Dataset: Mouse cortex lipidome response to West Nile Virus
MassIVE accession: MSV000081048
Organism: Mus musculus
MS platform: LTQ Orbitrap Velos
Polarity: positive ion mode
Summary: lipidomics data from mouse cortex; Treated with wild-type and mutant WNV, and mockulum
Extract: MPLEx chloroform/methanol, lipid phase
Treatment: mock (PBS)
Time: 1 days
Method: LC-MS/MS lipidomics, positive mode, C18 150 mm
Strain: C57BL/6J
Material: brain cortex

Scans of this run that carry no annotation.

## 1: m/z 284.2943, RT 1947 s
# 50-100%
266.2429
# 15-50%
248.2354; 267.2379
# 4-15%
249.1656; 265.3151
# 0-4%
227.2687; 213.2314; 247.2707; 113.9977; 185.1990; 199.2270; 178.1641; 150.1845; 135.1243; 128.1707; 184.2376; 151.1118; 149.1080

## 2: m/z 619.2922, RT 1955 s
# 50-100%
589.2628; 563.2416
# 15-50%
507.2116
# 4-15%
417.1940; 361.2322; 533.2092; 473.3527; 279.2076; 341.2941
# 0-4%
564.3574; 507.8268; 509.3276; 601.5337; 335.2520; 261.2677

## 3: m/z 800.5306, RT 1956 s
# 50-100%
782.5693; 659.5037; 757.5579
# 15-50%
184.0203; 702.8182; 741.5629; 739.6046; 744.3798
# 4-15%
493.1406; 507.3018; 746.5686; 768.4678; 341.3909; 496.4418; 637.7599; 561.4547; 409.3109; 567.6212

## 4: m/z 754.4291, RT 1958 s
# 50-100%
694.5789; 711.5223; 631.5362; 655.5679
# 15-50%
656.6799; 695.4470; 735.5712; 736.5481
# 4-15%
461.2368; 459.0000; 363.2433; 710.6639; 628.5247; 342.3331; 205.8343; 712.4738; 632.2800; 451.3003

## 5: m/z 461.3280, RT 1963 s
# 50-100%
444.3421; 443.3600
# 15-50%
322.3248; 378.3020
# 4-15%
208.0532; 360.2978; 206.0465
# 0-4%
170.0744; 179.0456; 445.5056; 408.3461; 266.2679; 220.1258; 191.0507; 184.0697

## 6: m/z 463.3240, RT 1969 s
# 50-100%
380.2524; 463.3267; 446.3001; 445.3123; 322.3101
# 15-50%
379.2585; 208.0698; 323.3132; 444.3221; 210.0852; 362.2417
# 4-15%
181.0590; 378.2553; 206.0729; 222.0853; 184.1117; 361.2483; 207.0760

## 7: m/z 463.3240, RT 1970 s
# 50-100%
445.3325; 446.3242
# 15-50%
322.3136; 444.4027; 380.2871
# 4-15%
323.3271; 379.3030; 362.2734; 208.0876; 210.0385
# 0-4%
447.0469; 361.2629; 266.2982; 209.0718; 324.2681; 170.1165; 408.4263; 206.0520

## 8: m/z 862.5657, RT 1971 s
# 50-100%
207.9975; 775.5195
# 15-50%
721.4988; 184.0728; 164.9200; 120.9657; 677.5464; 819.4769
# 4-15%
655.5626; 679.4890; 163.1113; 219.1741; 491.2514; 471.1748; 739.5137; 703.4892; 107.0491
# 0-4%
609.0175

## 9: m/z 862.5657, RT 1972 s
# 50-100%
775.5671; 819.5537
# 15-50%
803.5983; 844.6687; 593.3523; 677.6843; 721.6471
# 4-15%
592.3722; 207.9992; 739.6702; 777.4530; 804.7015; 649.2067; 655.7766; 826.5824; 764.7379; 578.3787; 640.5127

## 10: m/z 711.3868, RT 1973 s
# 50-100%
653.4576; 652.5389; 613.5990; 693.4462
# 15-50%
667.5887; 647.6063; 677.2898; 329.3746; 589.4989; 339.3048; 626.2668; 590.7880; 468.4750; 624.4421; 407.2771; 655.7797; 520.2134
# 4-15%
441.3416

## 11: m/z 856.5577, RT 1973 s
# 50-100%
769.4722; 184.0729
# 4-15%
465.2348; 463.2181; 485.2007; 207.9977; 341.3051
# 0-4%
505.2356; 572.2299; 200.8343; 731.5004; 613.3550; 106.8746; 103.9162; 462.2484; 672.3218; 96.9174; 127.9028

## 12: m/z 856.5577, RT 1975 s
# 50-100%
769.6223
# 15-50%
838.6709
# 4-15%
572.2420; 771.4154; 671.6588; 813.6660; 715.6354; 798.4706; 812.7299; 797.5924
# 0-4%
770.6342; 820.6012; 208.0513; 184.0526; 559.4453; 697.6071; 730.4858; 802.6531

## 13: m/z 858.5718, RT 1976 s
# 50-100%
207.9975; 184.0729
# 15-50%
673.5143; 120.9658
# 4-15%
651.5338; 771.4860
# 0-4%
110.0210; 487.2200; 219.1737; 95.0853; 443.2538; 93.0694; 109.1014; 308.1224; 691.5272; 91.0540; 104.1070; 117.0696

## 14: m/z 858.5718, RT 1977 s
# 50-100%
673.5735; 771.4883
# 15-50%
840.6816; 651.6290; 760.5702; 207.8898
# 4-15%
524.5289; 402.2502; 500.4024
# 0-4%
691.6550; 772.3665; 822.7604; 841.4669; 799.3761; 674.4097; 675.0511; 574.4295; 814.9838

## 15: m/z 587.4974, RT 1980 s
# 50-100%
569.5386; 570.3868; 542.5293
# 15-50%
393.2847; 524.4682; 552.2811; 503.2385; 529.3718; 523.3550; 499.5485; 545.2943; 525.2906; 505.5019; 355.2153; 511.4762; 568.5316; 447.2600; 469.4646

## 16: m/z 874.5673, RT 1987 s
# 50-100%
689.6627; 856.4513; 787.4735
# 15-50%
822.2295; 840.8075; 829.3539; 830.0548; 602.5405; 733.4823
# 4-15%
590.2517; 776.4828; 548.6266; 769.3398; 690.3756; 667.7214; 831.2424; 788.5193; 867.2471

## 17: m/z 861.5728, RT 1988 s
# 50-100%
592.3738
# 15-50%
648.3994
# 4-15%
498.2809; 591.7067; 486.1313; 843.6100; 774.5780; 676.6815; 704.4573; 219.2096
# 0-4%
554.5763; 802.5066; 643.4130; 844.3916; 647.6948; 213.1358; 776.6504; 818.3295

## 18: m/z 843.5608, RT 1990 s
# 50-100%
825.5938; 219.1323
# 15-50%
552.3363; 658.6841; 770.5768; 334.2571; 758.3120
# 4-15%
460.9039; 784.3008; 674.5248; 528.5065; 807.6807; 702.7795; 308.2019; 832.5698; 506.2800; 421.3472; 580.3340

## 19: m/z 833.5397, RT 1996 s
# 50-100%
592.3597; 648.5690; 704.3436
# 15-50%
746.5173; 647.8373
# 4-15%
815.2275; 773.9651; 690.8711; 564.4467; 692.7460; 498.5492; 735.7947; 790.5417; 387.6758; 811.2941; 610.6208; 442.3231; 748.4026

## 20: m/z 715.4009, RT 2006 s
# 50-100%
659.3630
# 4-15%
603.3272; 660.0039

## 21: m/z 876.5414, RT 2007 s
# 50-100%
789.5906
# 15-50%
858.5659; 833.7155; 859.4766; 791.4355; 570.5056; 817.7452; 753.5181; 840.6625; 756.8619; 669.2557; 679.5328; 691.6733; 792.4161; 650.7513; 672.3561; 610.2838; 620.6832

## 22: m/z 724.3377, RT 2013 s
# 50-100%
625.5914; 706.3939
# 15-50%
626.6478; 679.5098; 580.5865
# 4-15%
681.3802; 364.3337; 707.6162; 539.4160; 603.6322; 583.5463; 581.5768; 664.7383; 599.4883; 640.2117; 175.0650; 579.6417; 604.6968

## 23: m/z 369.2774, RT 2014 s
# 50-100%
327.0294; 351.2615
# 15-50%
313.2643; 233.1602; 283.8884; 281.0338; 161.0061; 287.2040; 285.2525; 189.1105; 243.2931; 135.1511
# 4-15%
257.2671; 147.1074; 309.2511; 205.1524; 324.2999; 352.3282

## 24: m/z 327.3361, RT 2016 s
# 50-100%
98.9841
# 15-50%
233.0353; 174.9917
# 4-15%
153.0696; 164.9202; 251.0455; 229.0986; 282.2792; 109.1008; 321.0673; 141.9351; 314.7622; 279.9584
# 0-4%
178.8255

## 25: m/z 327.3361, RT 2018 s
# 50-100%
250.9652
# 4-15%
174.9888; 309.2098; 281.3238; 266.9972; 291.1324; 310.3296
# 0-4%
253.2586; 268.0811; 261.7696; 173.1919; 206.9868; 259.8380; 235.2649; 215.1040; 271.1229; 133.0684; 123.0472

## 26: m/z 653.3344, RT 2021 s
# 50-100%
653.3353; 597.2727
# 4-15%
541.2100; 311.1400; 367.2021; 337.1910; 283.1083; 281.1286
# 0-4%
447.1675; 297.1238; 255.0765; 95.0853; 621.3152; 369.1810; 225.0683; 161.0358; 93.0700; 313.1215

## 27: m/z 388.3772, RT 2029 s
# 50-100%
371.3053; 343.1476
# 15-50%
256.2872; 328.3134; 302.9768; 269.1843; 332.1389; 125.1335; 233.1491
# 4-15%
212.0107; 242.8685; 202.0180; 225.2115; 288.2931; 257.2672; 111.1258; 314.0092; 148.1735

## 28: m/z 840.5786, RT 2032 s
# 50-100%
207.9975; 184.0730
# 15-50%
655.5654; 341.3040; 633.5801
# 4-15%
120.9657; 699.5168; 95.0854; 603.3134; 747.6459; 445.2176; 106.8761; 532.7375; 643.7583; 157.8305; 416.7281; 102.9942; 226.1528

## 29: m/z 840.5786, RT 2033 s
# 50-100%
655.7312; 822.5614
# 15-50%
699.6460; 797.6285
# 4-15%
742.5211; 633.7299; 753.6353; 207.9595; 804.6569; 782.6414; 779.6722; 622.5143; 341.2844; 654.8525; 823.4568; 663.7221; 603.1653; 755.3070

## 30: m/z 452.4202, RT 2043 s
# 50-100%
174.1485
# 4-15%
128.9525; 196.1319; 189.9874
# 0-4%
156.1362; 339.0529; 308.8456; 246.2989; 226.1553; 286.3592; 256.7653; 176.0859; 237.9400

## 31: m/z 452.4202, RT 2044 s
# 50-100%
407.3450; 434.3223
# 15-50%
435.3657; 392.4222; 366.9637; 396.2798
# 4-15%
370.3529; 282.3243; 258.0965; 313.2513; 424.3417; 341.2664; 352.1930; 339.2539; 406.4101; 276.0279; 197.1558; 226.1119

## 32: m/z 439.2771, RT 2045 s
# 50-100%
221.1103
# 15-50%
219.1741
# 4-15%
439.2767

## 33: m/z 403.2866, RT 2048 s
# 50-100%
386.2847; 320.2133
# 15-50%
206.0801
# 4-15%
170.0468; 200.2309; 384.4267
# 0-4%
198.2097; 264.3136; 204.0648

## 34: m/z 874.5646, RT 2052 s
# 50-100%
689.6407; 856.6406
# 15-50%
787.4766; 816.8320; 227.1386
# 4-15%
707.7565; 754.7146; 688.6172; 590.3863; 758.8365; 789.6332; 776.6885; 843.8851; 792.0736; 567.8074; 228.1336; 757.4299; 638.4602

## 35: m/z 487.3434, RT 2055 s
# 50-100%
470.3015; 469.3613; 487.3414
# 15-50%
348.3062; 404.2509
# 4-15%
471.3037; 386.2137; 208.0664; 206.0303; 441.4752; 442.4074
# 0-4%
431.2633; 292.2141; 170.1161; 468.6570; 405.3145; 191.1305; 423.6912

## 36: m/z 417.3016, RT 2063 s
# 50-100%
400.2857; 334.2610
# 15-50%
206.0226
# 4-15%
170.0658
# 0-4%
278.2766; 212.2054; 401.3718; 399.3449; 304.3240; 204.1006; 372.3300

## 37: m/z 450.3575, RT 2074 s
# 50-100%
405.2731
# 15-50%
432.3718
# 4-15%
433.4044; 391.2226
# 0-4%
390.4012; 427.4369; 406.1349; 365.0104; 387.2876; 362.0823; 403.2790; 307.2751; 292.9823; 344.2149; 301.1261; 229.0563

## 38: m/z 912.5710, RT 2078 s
# 50-100%
509.2032; 510.2060; 527.2133; 528.2167
# 4-15%
176.9920; 385.2739; 124.9372; 373.2116; 584.2420; 825.5486; 198.9735; 374.2133
# 0-4%
142.9480; 838.4467; 583.2433; 562.2644; 425.2676; 119.0857

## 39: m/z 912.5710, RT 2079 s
# 50-100%
509.2473; 510.2530
# 15-50%
385.2429
# 4-15%
511.3045; 894.5793; 867.5767
# 0-4%
527.3265; 528.3661; 825.6053; 893.6315; 849.5795

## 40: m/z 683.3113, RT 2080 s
# 50-100%
666.3059
# 4-15%
638.4033; 309.2661
# 0-4%
667.2785; 619.4898; 259.7879; 622.6210; 585.0184; 664.6011; 383.2811; 569.5097; 655.0491; 463.4144; 553.2440; 597.8918; 493.1990; 391.1982; 567.3272

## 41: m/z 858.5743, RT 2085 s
# 50-100%
184.0730
# 15-50%
207.9977
# 4-15%
673.5149; 858.5855; 120.9659; 651.5341
# 0-4%
124.9996; 771.4842; 104.1070; 110.0214; 341.3068

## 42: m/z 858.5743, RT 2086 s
# 50-100%
673.5526; 840.6210; 771.5787; 858.5730
# 15-50%
207.9573; 760.6350
# 4-15%
822.6810; 651.6605; 183.9831; 362.4001; 524.4429
# 0-4%
402.1507; 717.5901; 509.2799; 341.3500; 691.7983; 841.4521; 662.6028

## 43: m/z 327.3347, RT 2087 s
# 50-100%
98.9842
# 15-50%
233.0353; 153.0705
# 4-15%
174.9930; 251.0474; 105.0338; 229.1018

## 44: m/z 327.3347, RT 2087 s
# 50-100%
250.9680
# 15-50%
309.2610
# 4-15%
281.2153; 310.2174; 299.1282; 175.0826; 285.2401; 269.1091; 205.2400; 197.0083; 174.1500

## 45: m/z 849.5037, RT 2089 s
# 50-100%
831.4771; 385.2938
# 15-50%
695.6213; 762.5704; 664.6127
# 4-15%
521.4014; 806.5667; 789.5605; 311.3115; 465.2872; 775.6266; 791.5815; 382.0726; 767.1339; 269.2219; 757.6259; 387.1605; 717.9602

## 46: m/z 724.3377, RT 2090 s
# 50-100%
625.6610; 706.6055
# 15-50%
626.6580
# 4-15%
705.8223; 666.6283; 604.6254; 364.0789; 579.6968; 707.5358; 578.4517; 507.3956; 649.5784; 580.3596; 642.4229; 583.7043; 627.4846; 614.8296; 647.7551

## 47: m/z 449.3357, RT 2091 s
# 50-100%
431.3891
# 15-50%
404.2993
# 4-15%
391.4337; 432.4034; 377.3305; 393.2848; 235.2713; 433.2285; 371.1620; 389.2060; 385.9435; 242.9506; 351.4167; 368.4224; 168.1185
# 0-4%
169.0026; 405.4585; 179.1237

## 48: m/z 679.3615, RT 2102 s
# 50-100%
661.5533; 621.4783; 662.4434; 593.8986; 606.5474
# 15-50%
636.3636; 660.5718; 519.4943; 483.8018; 423.4390; 669.8260; 410.3875; 605.4579; 644.9791; 339.1894; 497.1255; 457.3283; 448.4190

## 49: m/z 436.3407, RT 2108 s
# 50-100%
98.9842
# 15-50%
154.1222; 171.1488; 149.0231
# 4-15%
210.9482; 172.1525; 155.1254; 139.9760; 212.9472; 220.0297; 287.1730; 184.0580; 167.1301; 302.7372; 90.0535; 338.3474

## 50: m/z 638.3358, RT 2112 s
# 50-100%
582.2682
# 15-50%
621.3619
# 4-15%
581.2972; 526.2822; 620.1633; 552.9329
# 0-4%
582.9130; 394.2365; 593.7615; 513.1987; 457.1216; 578.2640; 326.8646; 579.0151; 566.7249

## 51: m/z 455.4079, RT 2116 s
# 50-100%
437.4358
# 15-50%
399.0834; 323.3540
# 4-15%
438.4223; 174.0283; 398.1015; 410.9612; 356.6505
# 0-4%
395.3091; 439.3496; 412.1385; 215.0003; 242.0138; 397.2910; 408.8381; 369.9148; 222.9843; 172.2066

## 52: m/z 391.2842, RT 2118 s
# 50-100%
91.0395; 333.6794; 373.4271; 285.2815; 305.3375; 148.9380; 306.0033; 123.0891
# 15-50%
253.1956; 293.3494; 325.0248; 195.1935; 309.0150; 259.2442; 173.1707; 189.0556
# 4-15%
193.2232

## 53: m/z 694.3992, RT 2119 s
# 50-100%
637.5154; 638.4281; 551.7496; 420.5070; 473.0247
# 15-50%
336.2596; 677.1340; 649.5359; 506.2943; 674.2359; 613.5784; 650.7717; 581.3438; 379.8767; 606.7606; 461.2915; 483.2477; 369.3631

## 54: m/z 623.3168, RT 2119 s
# 50-100%
623.3163
# 15-50%
434.1573
# 4-15%
435.1595; 433.1536
# 0-4%
147.1168; 378.0951; 244.9974; 377.0910; 148.1201; 379.0970; 296.1128; 567.2543; 321.0287; 295.1091; 189.1636; 246.0002; 322.0324; 190.1668

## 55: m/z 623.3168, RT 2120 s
# 50-100%
567.3064; 434.1684; 435.2101
# 15-50%
511.2460; 433.2030; 566.3188; 510.2623
# 4-15%
337.1945; 336.1450; 378.0925; 280.1183; 272.1956; 379.1071; 454.1700; 377.0518; 335.2536; 242.1669; 509.4116

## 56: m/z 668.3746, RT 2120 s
# 50-100%
623.3154
# 15-50%
511.1905; 510.1876
# 4-15%
622.3127; 567.2543; 455.1282; 336.1788; 280.1171; 454.1248
# 0-4%
434.1563; 566.2473; 279.1154; 335.1774; 509.1870; 337.1837; 223.0517; 272.2088; 271.2059

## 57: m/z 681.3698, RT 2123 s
# 50-100%
622.3618; 621.3801
# 15-50%
663.5679; 583.4677; 341.3774
# 4-15%
672.4399; 654.5323; 561.5712; 636.5430; 639.8661; 635.4635; 671.5875; 623.3437; 625.4860; 409.3599; 579.5529; 664.4406; 571.3387

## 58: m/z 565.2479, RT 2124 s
# 50-100%
509.1998
# 15-50%
335.1173
# 4-15%
271.1581; 453.1136; 279.0448; 241.1351; 215.0681
# 0-4%
377.0549; 243.1373

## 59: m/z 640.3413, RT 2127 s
# 50-100%
612.4158; 388.1518; 520.4673
# 15-50%
498.2719; 366.6785; 584.3835; 433.1956; 387.3038

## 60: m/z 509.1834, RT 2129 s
# 50-100%
453.1399
# 4-15%
223.0253; 279.0992; 397.0774
# 0-4%
297.1630; 241.0367

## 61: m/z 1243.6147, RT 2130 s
# 50-100%
622.4359
# 15-50%
621.5796; 623.3756
# 4-15%
601.4846; 566.2975; 1200.5465; 1120.8956
# 0-4%
1158.5259; 1137.3212

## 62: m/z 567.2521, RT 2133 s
# 50-100%
511.2757
# 15-50%
510.3454
# 4-15%
337.0972; 336.2072; 378.1932; 379.1427; 377.2176; 271.2818; 335.1968; 272.3181; 509.4175; 512.0057
# 0-4%
281.1752; 455.1928; 216.1287; 453.3705; 280.1076; 492.3599

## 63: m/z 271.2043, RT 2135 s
# 50-100%
215.1617
# 4-15%
159.1105; 177.1352; 201.2524
# 0-4%
131.0711; 145.1636; 213.0355

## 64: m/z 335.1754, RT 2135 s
# 50-100%
279.0707; 243.1537; 271.1456
# 15-50%
222.9926
# 4-15%
215.0944; 213.1343; 281.0891; 277.1960; 283.1710; 197.1753; 305.1001
# 0-4%
193.1101; 269.3340; 205.0372; 253.0797; 238.9688; 255.1883; 231.0650

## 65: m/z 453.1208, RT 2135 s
# 50-100%
223.0517; 453.1221
# 15-50%
397.0597; 241.0623
# 4-15%
279.1145; 159.0804; 297.1248; 175.0154
# 0-4%
143.0854; 205.0411; 141.0698; 239.0468; 211.0518; 147.0204; 224.0551; 267.1145; 398.0643; 183.0206

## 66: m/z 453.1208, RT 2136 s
# 50-100%
396.9966
# 15-50%
222.9939
# 4-15%
279.0549; 397.6552
# 0-4%
240.9846; 297.1124

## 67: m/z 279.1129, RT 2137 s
# 50-100%
223.0643
# 15-50%
227.1164
# 4-15%
215.1974; 199.1154; 204.9597

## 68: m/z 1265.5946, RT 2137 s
# 50-100%
644.3226; 643.3110
# 15-50%
645.2404
# 0-4%
1180.1477

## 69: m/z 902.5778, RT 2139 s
# 50-100%
815.5641
# 15-50%
816.6521; 902.5764; 618.4830; 649.6926; 818.6506; 836.5526; 595.2299
# 4-15%
731.2123; 525.2734; 800.6344; 704.3209; 866.7910; 857.5573; 876.7444
# 0-4%
879.5022; 574.3907

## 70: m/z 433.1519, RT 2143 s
# 50-100%
377.1331
# 15-50%
321.0560; 279.1824; 244.9799; 215.1383
# 4-15%
223.0431
# 0-4%
192.9750; 377.9964; 147.1671; 189.1932; 249.0645; 204.9749; 159.1086; 243.1051; 335.2222; 246.1958

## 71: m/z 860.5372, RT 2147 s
# 50-100%
184.0729; 207.9975
# 15-50%
675.5229
# 4-15%
185.0745; 453.0997; 120.9664; 231.9229; 653.5526; 509.1562; 323.1534; 843.2197; 211.9220; 209.0015; 789.6757; 568.1879; 247.8650

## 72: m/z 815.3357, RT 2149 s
# 50-100%
184.0729
# 4-15%
185.0770; 509.1693; 717.4918; 465.2318; 810.0410; 246.0807; 264.1499; 621.3094
# 0-4%
219.7711; 672.8426; 158.9081; 90.0416

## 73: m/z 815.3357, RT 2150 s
# 50-100%
595.6255; 721.1542; 465.3412
# 15-50%
675.6337; 812.2240; 285.7745

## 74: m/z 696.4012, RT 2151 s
# 50-100%
502.5291; 611.9794
# 15-50%
384.3470; 553.1611; 337.2235; 562.0159; 622.7044; 682.4632
